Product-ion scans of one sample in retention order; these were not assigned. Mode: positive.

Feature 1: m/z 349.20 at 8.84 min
strong (>30%): 193.086 203.107 211.148 219.102 221.117 229.123 247.097 257.154 269.190 275.164 285.184 303.195 313.179 331.190 349.201
medium (5-30%): 95.085 107.086 109.101 163.112 173.096 183.117 187.112 197.132 261.148 265.107 271.169 276.172 295.169

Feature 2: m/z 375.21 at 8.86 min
strong (>30%): 301.899 375.215
medium (5-30%): 220.984 222.982 331.224
weak (<5%): 357.207

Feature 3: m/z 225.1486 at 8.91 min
strong (>30%): 99.044 99.081 123.081 126.104 127.112 207.138 225.148
medium (5-30%): 81.070 85.065 93.070 95.086 97.101 100.112 107.086 109.065 109.101 111.081 119.086 121.101 123.117 125.096 137.133 141.091 147.117 149.097 151.076 165.128 189.127

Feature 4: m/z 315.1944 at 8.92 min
strong (>30%): 315.194
medium (5-30%): 81.070 93.070 95.086 105.070 119.086 121.101 131.086 133.101 135.081 143.086 145.101 149.096 157.101 159.117 171.117 213.128 269.154 269.190 297.149 297.184
weak (<5%): 91.054 107.086 109.101 147.116 173.097 201.127 279.174

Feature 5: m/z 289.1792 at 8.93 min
strong (>30%): 149.060 271.169 289.179
medium (5-30%): 95.085 105.070 107.085 109.065 109.101 119.085 121.101 145.101 147.080 147.117 149.096 151.075 159.117 173.097 173.132 177.091 185.132 187.111 189.127 191.107 192.115 211.148 213.127 229.158 243.174

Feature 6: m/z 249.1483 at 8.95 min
strong (>30%): 107.086 109.029 125.096 189.128 207.138 231.138 249.148
medium (5-30%): 81.070 83.049 83.086 93.070 95.049 95.086 105.070 109.065 119.086 125.060 133.102 145.101 147.081 147.117 149.096 161.096 161.133 167.107 171.117 193.086 203.143

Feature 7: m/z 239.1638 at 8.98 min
strong (>30%): 85.065 137.096 193.122 221.154 239.164
medium (5-30%): 95.085 109.065 109.101 151.076 179.107
weak (<5%): 81.070 93.070 105.070 107.086 119.086 121.101 123.080 133.101 147.117 151.112 155.107 161.096 161.133 165.091 175.111 177.128 193.159 221.118

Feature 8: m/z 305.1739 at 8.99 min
strong (>30%): 287.164 305.173
medium (5-30%): 81.070 95.086 105.070 107.086 109.065 109.101 121.101 123.081 126.032 133.102 145.102 149.096 151.076 157.101 159.117 171.117 180.175 185.133 187.112 203.107 227.143 245.155 247.133 259.169 269.154 287.201

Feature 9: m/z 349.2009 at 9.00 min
strong (>30%): 331.190 349.198
medium (5-30%): 93.070 95.086 105.070 107.086 109.065 109.101 119.085 121.101 123.081 131.086 133.101 135.080 145.101 151.076 161.097 171.117 177.091 183.118 205.123 208.206 285.185 303.195 311.161 313.179 313.213 331.154

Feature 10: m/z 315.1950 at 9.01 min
strong (>30%): 107.086 297.185 315.195
medium (5-30%): 81.070 91.054 93.070 95.086 105.070 109.065 119.086 121.101 131.086 133.101 135.081 143.086 145.101 147.117 159.117 161.096 171.117 173.133 209.133 251.179 259.097 269.154 269.190 279.174 297.148

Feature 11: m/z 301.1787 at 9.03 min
strong (>30%): 283.169 301.179
medium (5-30%): 119.086 171.117 195.117 197.132 199.112 237.164 255.174 265.159
weak (<5%): 93.070 95.086 107.086 109.101 121.101 131.086 133.065 133.101 145.101 155.085 157.101 169.102 183.117 185.132 217.123 227.144 241.123 241.160

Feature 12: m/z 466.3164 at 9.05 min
strong (>30%): 95.086 106.050 107.086 109.101 119.086 121.101 133.101 135.117 145.101 147.117 159.117 161.133 173.133 175.148 187.148 430.296 448.305
medium (5-30%): 81.070 105.070 123.117 149.133 151.112 184.074 243.211 325.253 348.254 412.284 466.319

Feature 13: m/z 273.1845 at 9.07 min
strong (>30%): 273.185
medium (5-30%): 81.070 95.086 107.086 119.086 131.086 133.101 157.102 159.081 159.117 171.117 173.096 173.132 175.111 185.133 187.112 189.128 197.132 199.112 211.148 213.128 213.164 215.144 227.180 231.139 231.175 255.174 255.251

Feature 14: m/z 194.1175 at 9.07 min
strong (>30%): 135.044 194.118
medium (5-30%): 162.091 176.107 177.115
weak (<5%): 107.049 134.097 148.075 149.060 161.096

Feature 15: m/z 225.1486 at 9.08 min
strong (>30%): 99.044 99.081 121.101 123.080 126.104 127.112 207.138 225.148
medium (5-30%): 81.070 85.029 85.065 95.086 97.101 100.112 105.070 107.086 109.065 109.101 119.086 125.096 141.091 147.117 151.075 154.159 161.133 165.127 189.127 207.102

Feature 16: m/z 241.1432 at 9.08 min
strong (>30%): 223.133
medium (5-30%): 81.070 83.049 93.070 95.086 97.065 107.086 109.101 121.101 123.080 125.096 135.117 139.112 145.101 149.096 151.075 163.112 167.107 181.123 223.169 241.143
weak (<5%): 109.065 119.085 123.117 169.086 177.127 187.149 205.122

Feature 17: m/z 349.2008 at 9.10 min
strong (>30%): 93.070 95.086 105.070 107.086 119.086 121.101 131.086 133.101 145.101 159.117 173.133 215.180 229.195 239.179 257.190 349.199
medium (5-30%): 81.070 91.054 109.101 135.081 161.133 171.117 174.128 183.117 185.133 213.164 275.200 331.190

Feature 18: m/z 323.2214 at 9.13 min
strong (>30%): 81.070 91.054 93.070 105.070 107.086 119.086 121.101 131.086 133.101 135.117 145.101 147.117 171.117 213.164 231.174 323.221
medium (5-30%): 79.054 85.065 95.085 99.080 117.070 149.096 157.101 185.132 189.164 203.179 249.185 305.210

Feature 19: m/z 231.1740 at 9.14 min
strong (>30%): 147.117 213.164 231.174
medium (5-30%): 91.054 105.070 117.070 119.086 121.101 131.086 133.101 145.101 157.101 171.117 185.133 187.148
weak (<5%): 79.054 81.070 93.070 95.086 97.065 107.086 129.070 135.117 143.086 149.096 159.117 173.132 203.180

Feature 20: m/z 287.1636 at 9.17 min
strong (>30%): 149.060 287.163
medium (5-30%): 83.049 93.070 107.086 109.065 109.101 119.086 121.101 133.101 137.097 145.101 157.102 159.117 161.096 171.117 185.097 185.133 187.112 199.112 199.148 203.107 213.092 227.144 241.159 245.154 269.154 269.190

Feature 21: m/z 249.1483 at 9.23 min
strong (>30%): 95.049 109.065 111.081 189.127 207.138 231.138 249.148
medium (5-30%): 93.070 95.086 105.070 107.085 109.101 119.086 121.102 123.081 133.101 137.060 145.102 147.117 149.096 163.112 171.117 175.112 189.091 189.164 191.107 203.143 231.175

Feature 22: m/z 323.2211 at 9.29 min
strong (>30%): 91.054 105.070 119.086 121.101 131.086 133.101 135.117 145.101 147.117 213.164 231.175 323.222
medium (5-30%): 79.054 81.070 85.065 93.070 95.086 99.080 107.086 117.070 143.086 149.096 157.101 171.117 185.132 189.164 203.180 305.211

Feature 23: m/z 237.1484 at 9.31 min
strong (>30%): 113.023
medium (5-30%): 83.086 85.029 95.086 121.101 125.133 173.133 219.138 237.148
weak (<5%): 109.101 131.034 137.060 159.117 177.128 191.107 201.127

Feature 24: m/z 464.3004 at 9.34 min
strong (>30%): 95.086 106.050 107.086 109.101 121.101 133.101 135.117 145.101 147.117 151.112 159.117 171.117 173.133 185.133 214.144 241.195 346.238 428.280 446.290
medium (5-30%): 83.049 93.070 119.086 123.117 135.080 157.101 161.133 175.112 177.128

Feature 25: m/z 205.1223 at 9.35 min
strong (>30%): 159.117 205.122
medium (5-30%): 81.070 93.070 95.049 105.070 107.086 113.964 117.070 119.086 121.101 131.086 131.975 135.117 145.102 149.096 159.080 163.112 177.127 187.112 189.091
weak (<5%): 95.086 99.044 135.080 147.080 149.133 169.101 187.148

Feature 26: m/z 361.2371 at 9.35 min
strong (>30%): 93.070 95.086 107.086 109.065 109.101 119.086 121.101 131.085 133.101 145.101 171.117 218.191 325.217 343.191 361.237
medium (5-30%): 81.070 95.049 105.070 135.080 147.118 157.102 159.117 173.133 283.169 297.187 315.197 329.173 343.226

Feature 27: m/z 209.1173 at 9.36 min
strong (>30%): 149.096
medium (5-30%): 84.960 93.070 95.086 105.070 107.086 109.101 121.101 125.096 131.086 135.081 135.117 145.102 149.133 153.091 153.128 163.112 191.097 191.143 209.117
weak (<5%): 81.070 83.086 101.024 102.970 109.065 133.101 143.997 145.001

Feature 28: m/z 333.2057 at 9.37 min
strong (>30%): 315.196 333.206
medium (5-30%): 81.070 93.070 95.086 107.086 109.101 119.085 121.101 131.086 133.101 135.081 145.101 147.081 149.096 151.075 157.101 161.097 165.127 171.117 173.132 191.143 207.137 269.190 273.184 287.201 297.184 315.158

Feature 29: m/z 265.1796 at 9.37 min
strong (>30%): 181.122 247.170 265.180
medium (5-30%): 83.049 85.065 93.070 95.086 107.086 109.101 119.086 121.101 123.080 133.101 135.081 135.117 145.102 149.096 159.117 161.096 163.112 187.148 191.107 201.164 205.123 219.138 219.174 229.159 247.133

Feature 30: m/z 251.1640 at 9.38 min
strong (>30%): 109.101 233.154
medium (5-30%): 81.070 95.086 105.070 119.086 123.117 133.101 145.101 147.117 149.060 151.075 153.091 163.075 165.091 177.091 187.149 189.164 205.159 215.144 251.163
weak (<5%): 93.070 107.086 123.080 125.060 131.086 135.081 191.106

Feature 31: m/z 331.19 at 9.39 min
strong (>30%): 193.086 331.189
medium (5-30%): 81.070 95.086 105.070 107.086 109.065 109.101 119.086 121.065 121.101 133.101 135.080 145.102 147.080 147.117 149.096 151.075 159.117 161.096 171.117 175.076 187.112 267.174 271.169 285.184 295.168 313.180

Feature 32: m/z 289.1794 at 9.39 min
strong (>30%): 171.117 229.159 271.169 289.179
medium (5-30%): 81.070 83.049 95.086 105.070 107.086 109.065 119.086 133.101 145.102 149.060 151.076 157.101 159.117 161.096 173.096 183.117 185.133 187.113 189.127 215.107 225.164 231.138 243.138 243.173

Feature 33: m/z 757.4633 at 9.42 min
strong (>30%): 757.466
medium (5-30%): 679.437 697.441 739.460
weak (<5%): 103.882 409.458 509.531 578.937 661.428

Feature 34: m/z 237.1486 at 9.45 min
strong (>30%): 159.117 161.133 205.122 219.138
medium (5-30%): 105.070 107.086 119.086 121.101 131.086 133.101 135.117 149.096 163.112 177.091 177.127 187.112 190.099 191.143 204.115 237.149
weak (<5%): 117.070 144.093 149.133 181.122 193.159

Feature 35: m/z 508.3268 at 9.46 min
strong (>30%): 104.107 508.327
medium (5-30%): 132.102 178.107
weak (<5%): 86.097

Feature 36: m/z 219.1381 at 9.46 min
strong (>30%): 219.138
medium (5-30%): 159.117 177.091 187.112 190.099 204.115
weak (<5%): 81.070 117.070 119.085 131.086 135.080 144.093 145.065 145.101 149.096 151.075 159.081 162.067 163.076 172.088 173.096 175.076 176.084 188.120 189.091 191.107 191.143 201.128

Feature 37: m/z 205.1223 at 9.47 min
strong (>30%): 131.086 159.117 205.122
medium (5-30%): 105.070 107.085 113.964 117.070 119.086 121.101 131.974 144.093 145.101 149.096 161.133 177.127 187.112
weak (<5%): 91.054 95.050 95.086 109.101 132.093 133.101 135.117 149.133 154.990 163.112

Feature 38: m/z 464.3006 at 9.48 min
strong (>30%): 95.086 106.050 107.086 109.101 121.101 133.101 135.117 145.101 147.117 151.112 159.117 171.117 173.133 185.133 214.144 241.195 346.238 428.280 446.290
medium (5-30%): 81.070 83.049 93.070 119.086 123.117 135.080 149.096 161.133 177.127

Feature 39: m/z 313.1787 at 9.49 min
strong (>30%): 129.070 143.086 169.101 239.180 263.179 313.178
medium (5-30%): 81.070 91.054 95.086 117.070 119.085 141.070 145.102 155.086 157.101 171.117 183.117 185.133 195.118 197.096 197.133 207.117 211.112 229.122 237.164 253.159 281.190 295.169

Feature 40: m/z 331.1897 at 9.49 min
strong (>30%): 95.086 129.070 143.086 155.086 169.101 331.189
medium (5-30%): 81.070 91.054 93.070 105.070 107.085 109.101 117.070 119.086 131.086 133.101 141.070 145.101 157.101 159.117 171.117 183.117 185.132 197.096 239.179 281.190 299.201 313.179

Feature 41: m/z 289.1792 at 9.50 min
strong (>30%): 151.076 175.076 231.138 289.180
medium (5-30%): 109.065 119.086 137.096 159.117 171.117 205.122 271.169
weak (<5%): 81.070 83.049 95.086 105.070 107.086 109.101 145.101 147.080 149.096 161.096 163.112 187.112 189.128 225.165 229.159 233.118 243.175

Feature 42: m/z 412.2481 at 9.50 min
strong (>30%): 95.049 105.070 121.065 131.086 159.080 183.117 201.128 394.239
medium (5-30%): 79.055 81.070 83.049 84.081 91.054 93.070 107.086 113.060 117.070 119.086 133.065 133.102 135.081 145.065 145.101 159.117 173.133 177.091 218.154 220.133

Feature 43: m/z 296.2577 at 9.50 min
strong (>30%): 278.248
medium (5-30%): 79.055 80.050 81.070 82.065 83.086 86.060 91.054 93.070 95.086 107.086 109.101 112.076 119.086 121.101 123.116 131.086 135.117 248.238 260.238
weak (<5%): 94.065 95.049 110.061 133.101 135.080 145.101 191.145 197.934

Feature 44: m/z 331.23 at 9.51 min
strong (>30%): 81.070 91.054 93.070 95.086 105.070 107.085 109.101 119.086 121.101 123.081 129.070 133.101 143.086 145.102 149.096 151.076 155.085 157.101 159.117 169.102 171.117 183.117 185.132 193.085 207.138 285.185 313.179 331.226

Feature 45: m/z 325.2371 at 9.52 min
strong (>30%): 79.054 81.070 93.070 95.086 107.086 109.101 121.101 135.117 145.101 147.117 149.133 159.117 215.180 233.190
medium (5-30%): 85.065 91.054 95.049 99.081 105.070 119.086 123.117 131.086 133.101 149.096 161.133 173.132 205.195 307.228

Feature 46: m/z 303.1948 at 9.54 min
strong (>30%): 303.195
medium (5-30%): 81.070 93.070 95.049 95.086 105.070 107.086 119.086 123.080 133.101 135.117 151.076 159.117 161.096 179.107 183.117 189.127 207.138 285.185
weak (<5%): 109.101 121.101 135.080 145.101 149.096 157.102 171.117 187.112 201.128

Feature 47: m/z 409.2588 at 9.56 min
strong (>30%): 81.070 93.070 95.049 105.070 107.085 109.101 113.060 119.086 121.102 133.101 135.117
medium (5-30%): 79.054 91.054 95.086 123.117 131.086 135.081 143.086 145.101 147.116 149.096 159.081 159.117 161.096 171.116 173.097 173.133 185.133

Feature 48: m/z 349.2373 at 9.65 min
strong (>30%): 119.086 131.086 133.101 145.101 159.117 173.132 215.180 229.195 239.180 257.190 349.238
medium (5-30%): 79.054 81.070 91.054 93.070 95.086 105.070 107.086 109.101 121.101 135.117 147.117 161.133 169.101 175.148 183.117 213.164 275.201

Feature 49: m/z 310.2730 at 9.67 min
strong (>30%): 81.070 86.060 95.086 292.263
medium (5-30%): 79.054 80.050 83.086 91.054 93.070 94.065 97.101 105.070 107.086 109.101 110.060 119.086 121.101 123.117 131.086 133.101 135.117 145.101 147.117 159.117 179.179 257.226 262.252 274.253

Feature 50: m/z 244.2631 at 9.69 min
strong (>30%): 226.253
medium (5-30%): 83.086 97.101 191.180 244.264
weak (<5%): 95.086 109.102 227.201

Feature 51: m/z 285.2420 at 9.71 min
strong (>30%): 285.242
medium (5-30%): 81.070 83.086 85.101 95.086 97.101 109.101 123.117 211.206 229.217
weak (<5%): 85.065 89.060 93.070 103.076 105.070 107.086 111.117 117.091 119.086 121.101 133.101 137.133 145.102 197.133 226.253 247.227 249.185 267.174

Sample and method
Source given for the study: environmental samples
Instrument: Q Exactive
This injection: method: C18 reverse phase, positive ESI, Q Exactive; material: seawater dissolved organic matter; extract: PPL solid-phase extraction, methanol elution; latitude and longitude as deposited: 34.85 N, 121.52 W
Project: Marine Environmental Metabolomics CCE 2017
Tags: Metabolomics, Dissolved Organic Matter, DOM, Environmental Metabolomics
